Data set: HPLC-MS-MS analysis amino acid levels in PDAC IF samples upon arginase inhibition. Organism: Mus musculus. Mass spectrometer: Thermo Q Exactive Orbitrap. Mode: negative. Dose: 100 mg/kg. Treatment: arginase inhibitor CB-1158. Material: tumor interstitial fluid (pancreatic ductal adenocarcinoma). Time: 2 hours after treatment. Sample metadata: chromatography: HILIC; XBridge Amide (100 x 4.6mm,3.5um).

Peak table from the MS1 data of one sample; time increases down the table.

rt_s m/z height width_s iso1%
288 135.0759 2.4e4 9 -
288 160.1061 2.3e4 12 -
289 401.2413 3.8e4 28 -
289 165.8374 3.7e4 34 -
289 200.1293 3.0e4 35 -
289 197.0433 2.6e4 32 -
289 353.2336 2.6e4 19 -
289 190.8594 2.5e4 23 -
289 186.1137 2.2e4 17 -
291 110.9758 8.1e4 57 -
291 304.0755 7.2e4 20 -
291 169.8774 6.8e4 12 -
291 288.1566 5.7e4 26 -
291 203.0547 3.0e4 29 -
291 189.8614 3.0e4 38 -
291 489.3029 2.6e4 13 -
291 488.3092 2.3e4 15 -
292 148.9703 3.1e4 36 -
292 141.0244 2.5e4 32 -
293 158.9392 5.1e5 42 -
293 82.0301 7.9e4 181 -
293 99.0451 2.7e4 60 -
293 165.0670 2.3e4 22 -
293 236.9528 1.9e4 12 -
295 60.0198 4.4e4 9 -
295 182.9302 3.2e4 36 -
295 156.9447 2.9e4 25 -
295 216.8804 2.8e4 25 -
295 385.2002 2.1e4 15 -
296 125.9002 1.7e5 74 -
296 136.8632 1.2e5 29 -
296 159.9393 7.9e4 32 -
296 109.0043 6.3e4 71 -
296 97.0406 3.5e4 62 -
296 434.2665 2.3e4 29 -
296 147.0299 1.9e4 9 -
298 210.9501 4.4e4 31 -
298 113.0357 2.3e4 23 -
299 267.2330 2.4e4 15 -
299 99.0199 1.8e4 12 -
